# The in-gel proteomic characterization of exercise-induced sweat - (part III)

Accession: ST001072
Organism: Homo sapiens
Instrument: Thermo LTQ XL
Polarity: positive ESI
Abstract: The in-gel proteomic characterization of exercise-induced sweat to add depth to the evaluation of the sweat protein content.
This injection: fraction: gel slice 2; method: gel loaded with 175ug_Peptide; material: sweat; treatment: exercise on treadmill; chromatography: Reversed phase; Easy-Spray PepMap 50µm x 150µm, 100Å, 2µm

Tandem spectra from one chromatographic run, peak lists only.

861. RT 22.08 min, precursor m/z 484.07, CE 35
dominant (50-100%):
466.11 / 467.10
major (15-50%):
323.03 / 377.13 / 393.09 / 447.65 / 465.29 / 474.41
minor (4-15%):
183.98 / 200.03 / 232.00 / 234.09 / 273.10 / 307.05 / 334.12 / 348.93 / 368.01 / 370.01 / 374.94 / 382.10 / 389.90 / 407.35 / 411.83 / 413.07 / 422.17 / 423.13 / 425.12 / 437.87 / 438.94 / 440.07 / 441.01 / 448.47 / 455.41 / 456.45 / 469.15 / 475.13

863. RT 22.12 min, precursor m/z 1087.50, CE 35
dominant (50-100%):
959.44
major (15-50%):
1069.48
minor (4-15%):
629.42 / 941.37 / 942.54 / 1068.47 / 1070.47
trace (0-4%):
813.40 / 1052.61

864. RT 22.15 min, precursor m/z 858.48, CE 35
dominant (50-100%):
730.40 / 840.54
major (15-50%):
712.41 / 839.54 / 841.57
minor (4-15%):
417.23 / 545.38 / 729.76 / 743.90 / 798.15 / 809.84 / 813.75 / 814.57 / 821.82 / 822.88 / 828.04 / 831.33 / 838.09 / 842.64
trace (0-4%):
695.48 / 708.31 / 713.47 / 796.26 / 801.12 / 811.67 / 818.77 / 848.21

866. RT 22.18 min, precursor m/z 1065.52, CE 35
dominant (50-100%):
791.35 / 866.49 / 1047.59
major (15-50%):
346.22 / 408.23 / 459.44 / 574.32 / 589.21 / 590.34 / 592.31 / 607.34 / 675.38 / 678.33 / 702.23 / 703.32 / 720.48 / 773.32 / 901.40 / 919.45 / 1028.97 / 1030.51 / 1045.96 / 1046.63 / 1048.79
minor (4-15%):
421.05 / 536.22 / 572.24 / 586.18 / 632.10 / 685.05 / 692.48 / 746.11 / 806.39 / 950.64 / 1021.54 / 1029.80

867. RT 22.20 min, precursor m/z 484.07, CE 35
dominant (50-100%):
465.96 / 467.03
major (15-50%):
232.00 / 323.12 / 377.11 / 393.07 / 465.13
minor (4-15%):
183.96 / 200.02 / 234.06 / 258.10 / 272.98 / 288.07 / 307.17 / 333.28 / 334.00 / 349.19 / 368.17 / 369.88 / 375.07 / 389.98 / 412.00 / 421.89 / 422.91 / 425.03 / 426.03 / 439.59 / 440.52 / 447.18 / 448.07 / 454.20 / 464.22 / 474.01 / 474.67 / 475.39 / 483.71

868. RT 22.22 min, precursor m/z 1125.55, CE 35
dominant (50-100%):
1107.48
major (15-50%):
617.25 / 725.43 / 745.39 / 925.45 / 1089.30 / 1106.67 / 1108.54
minor (4-15%):
362.38 / 525.47 / 546.08 / 564.36 / 634.37 / 656.37 / 693.27 / 727.29 / 744.39 / 764.36 / 874.46 / 892.50 / 908.38 / 926.48 / 961.40 / 975.43 / 997.48 / 1010.98 / 1054.63 / 1063.43 / 1064.47 / 1071.21 / 1079.40 / 1081.22 / 1082.56 / 1090.47 / 1097.12 / 1100.67

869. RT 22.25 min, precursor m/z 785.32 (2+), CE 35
dominant (50-100%):
766.73 / 767.59
major (15-50%):
748.49 / 758.93 / 760.87 / 761.59 / 768.48 / 769.65 / 770.66 / 775.65 / 776.65
minor (4-15%):
578.95 / 587.38 / 660.26 / 668.85 / 670.87 / 671.69 / 677.96 / 690.67 / 691.40 / 711.46 / 712.64 / 721.69 / 725.06 / 734.26 / 740.36 / 741.44 / 749.26 / 750.23 / 752.99 / 754.11 / 755.32 / 756.05 / 756.96 / 764.80 / 765.66

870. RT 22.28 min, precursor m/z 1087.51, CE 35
dominant (50-100%):
959.48
major (15-50%):
1069.49
minor (4-15%):
629.34 / 941.41 / 942.51 / 1051.64 / 1068.67 / 1070.65
trace (0-4%):
813.42 / 972.61

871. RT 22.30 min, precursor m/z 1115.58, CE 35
dominant (50-100%):
987.53 / 1097.55
major (15-50%):
969.49 / 986.51 / 1096.70
minor (4-15%):
970.68 / 1000.64 / 1032.47 / 1077.69 / 1079.17 / 1080.49 / 1081.48 / 1098.53
trace (0-4%):
417.26 / 545.41 / 863.31 / 951.82 / 1001.74 / 1017.06 / 1069.06 / 1095.38

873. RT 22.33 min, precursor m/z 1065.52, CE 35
dominant (50-100%):
459.37 / 574.43 / 702.32 / 720.21 / 791.51 / 866.53 / 1030.48 / 1046.59 / 1047.51 / 1048.59
major (15-50%):
346.42 / 492.21 / 519.28 / 556.30 / 572.35 / 589.32 / 592.19 / 607.28 / 631.55 / 675.37 / 685.17 / 692.35 / 703.41 / 763.25 / 772.83 / 773.67 / 901.38 / 902.32 / 919.36 / 950.90 / 976.89 / 1004.36 / 1020.51 / 1021.55 / 1028.96 / 1029.61

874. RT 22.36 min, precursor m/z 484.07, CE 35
dominant (50-100%):
466.07 / 467.06
major (15-50%):
273.02 / 323.01 / 377.02 / 392.55 / 393.18 / 425.27 / 465.26
minor (4-15%):
184.12 / 200.04 / 232.09 / 258.00 / 276.11 / 302.17 / 304.03 / 307.06 / 333.38 / 334.25 / 368.15 / 375.28 / 378.17 / 389.93 / 397.97 / 411.81 / 422.90 / 439.36 / 440.14 / 441.21 / 447.92 / 454.21 / 455.15 / 456.36 / 468.16 / 474.48 / 475.18

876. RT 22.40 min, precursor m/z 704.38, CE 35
dominant (50-100%):
686.02 / 686.75
major (15-50%):
445.24 / 476.29 / 540.25 / 589.70 / 660.27 / 668.20 / 683.96 / 685.03 / 694.79 / 695.56
minor (4-15%):
260.33 / 409.37 / 427.04 / 475.53 / 558.20 / 575.43 / 590.91 / 610.02 / 610.87 / 631.26 / 640.24 / 644.20 / 649.73 / 657.50 / 659.09 / 666.12 / 667.32 / 669.42 / 672.96 / 674.37 / 676.64 / 681.97 / 687.47 / 689.41
